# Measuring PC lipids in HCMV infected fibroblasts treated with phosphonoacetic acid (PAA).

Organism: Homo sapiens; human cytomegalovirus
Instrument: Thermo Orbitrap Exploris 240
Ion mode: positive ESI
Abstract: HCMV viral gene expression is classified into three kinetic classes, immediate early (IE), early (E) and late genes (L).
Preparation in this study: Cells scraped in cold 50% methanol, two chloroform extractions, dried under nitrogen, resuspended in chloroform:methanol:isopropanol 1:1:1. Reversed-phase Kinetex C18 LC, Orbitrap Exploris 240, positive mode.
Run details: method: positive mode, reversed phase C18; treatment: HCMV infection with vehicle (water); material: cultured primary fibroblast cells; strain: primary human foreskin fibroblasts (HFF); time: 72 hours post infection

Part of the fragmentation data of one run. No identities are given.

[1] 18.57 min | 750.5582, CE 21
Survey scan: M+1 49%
strong (>30%): 750.5580 88.1120

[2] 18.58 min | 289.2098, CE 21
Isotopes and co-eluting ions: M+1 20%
strong (>30%): 88.1121
medium (5-30%): 152.9015 142.9048 136.8531

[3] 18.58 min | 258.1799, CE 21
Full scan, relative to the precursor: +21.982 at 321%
strong (>30%): 258.1790
medium (5-30%): 196.0053
weak (<5%): 119.9329 103.0806 76.0873 71.9897 66.0121

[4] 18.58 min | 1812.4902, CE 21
strong (>30%): 880.4052 626.1871 495.5761 452.4023 407.5019 366.4586 358.9438 318.0854 229.3233 183.6664 151.1541

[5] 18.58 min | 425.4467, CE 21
strong (>30%): 341.0238 335.1497 315.8085 266.0845 264.9420 165.8979 133.0856

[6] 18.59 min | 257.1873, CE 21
strong (>30%): 257.1874
weak (<5%): 208.1887 196.0046 195.0135 194.0094 186.0345 137.8928 127.1465 107.8878

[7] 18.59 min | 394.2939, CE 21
strong (>30%): 358.9794 350.3822 346.0032 321.1733 287.7051 209.1172 150.0262 149.0236 108.0094 103.9666 85.0342 71.0858 64.9213 58.0733

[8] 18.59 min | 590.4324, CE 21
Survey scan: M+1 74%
strong (>30%): 590.4325 102.1277
medium (5-30%): 517.7211 446.9579 390.0828 110.1483 89.8950

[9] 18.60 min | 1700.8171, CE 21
strong (>30%): 861.9894 625.0571 477.5782 406.2114 337.6275 312.5854 249.5768 233.9411 191.6875

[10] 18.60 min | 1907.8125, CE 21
strong (>30%): 1867.6074 1541.3940 1464.2228 1383.4594 1251.7749 1157.6293 873.9539 405.1541 336.9347 244.8131 226.2429 194.2269 161.5297 153.6099

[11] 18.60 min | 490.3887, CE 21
strong (>30%): 155.3795 133.2804 114.5327 100.1123 65.6047

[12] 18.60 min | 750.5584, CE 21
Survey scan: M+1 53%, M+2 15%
strong (>30%): 547.8618 534.2599 533.9474 493.8011 315.2800 203.0159 88.1122

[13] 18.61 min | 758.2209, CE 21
strong (>30%): 758.2220
medium (5-30%): 503.1076 429.0893 415.0361 359.0286 355.0704 344.9755 341.0180 299.0619 281.0519 239.0951 221.0843 149.0447
weak (<5%): 443.3514

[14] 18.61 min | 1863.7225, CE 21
strong (>30%): 1222.6395 851.2621 420.7532 227.0283

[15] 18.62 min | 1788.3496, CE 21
strong (>30%): 1243.6017 1195.7194 826.0665 717.9778 537.0344 389.5674 241.5519 186.7039

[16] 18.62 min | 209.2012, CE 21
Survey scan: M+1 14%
strong (>30%): 209.2011
weak (<5%): 167.0337 149.0233

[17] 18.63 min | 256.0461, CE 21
strong (>30%): 256.0460 194.0090
medium (5-30%): 157.0796 125.1075

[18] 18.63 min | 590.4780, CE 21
strong (>30%): 102.1276
medium (5-30%): 542.6965 541.6209 455.8052 446.1222 406.3029 357.3810 343.1371 313.7040 232.0057 187.2134 187.2006 117.1577

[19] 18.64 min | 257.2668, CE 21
strong (>30%): 257.2669
weak (<5%): 225.9397 195.0128 164.0417 130.9824 119.9467 80.0732

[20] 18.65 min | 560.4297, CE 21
strong (>30%): 476.4767 448.1405 275.7010 170.1543

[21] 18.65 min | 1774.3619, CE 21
strong (>30%): 1654.6832 1120.8726 1105.2611 966.0377 898.2222 854.1142 684.4247 639.0256 559.2802 296.3497 266.5116 192.1502 153.1722

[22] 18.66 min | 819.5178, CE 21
strong (>30%): 803.3553 633.7291 617.0370 611.8459 556.0583 499.0004 398.2971 374.9681 337.1015 325.2389 228.8987 164.0822 157.1778 156.1743

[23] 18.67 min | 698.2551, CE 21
strong (>30%): 698.2529 295.1039 239.0957
medium (5-30%): 514.4867 312.3003 234.8156 225.0438 221.0856 156.1619

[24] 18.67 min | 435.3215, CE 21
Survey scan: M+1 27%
strong (>30%): 435.3248
medium (5-30%): 270.8869 236.0672 168.0089 79.0144 73.9835

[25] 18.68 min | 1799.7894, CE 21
strong (>30%): 1448.7362 1257.9917 647.0570 479.2719 285.8736 253.9562 245.4048 224.6646 189.9703 186.8019 151.3823

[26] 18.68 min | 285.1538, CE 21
strong (>30%): 285.1540 243.1067 201.0603 159.0133 116.9662
medium (5-30%): 253.7294 241.0915 202.0652 121.9784 112.1407 74.0172 55.9920

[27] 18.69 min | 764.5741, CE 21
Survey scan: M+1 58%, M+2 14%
strong (>30%): 764.5740 102.1277

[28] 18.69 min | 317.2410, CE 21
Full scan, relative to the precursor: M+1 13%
strong (>30%): 102.1277
medium (5-30%): 304.0165 289.1545 270.0186 184.1335 163.0552 64.0911

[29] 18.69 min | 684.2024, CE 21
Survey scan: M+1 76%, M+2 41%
strong (>30%): 684.2029 429.0882
medium (5-30%): 359.0282 355.0689 341.0178 239.0951 221.0844 149.0446 73.0469
weak (<5%): 439.2072 425.9923 355.0454 281.0542 121.0614

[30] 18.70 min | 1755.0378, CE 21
strong (>30%): 1481.1803 363.8278 298.5887 164.6859 156.4548
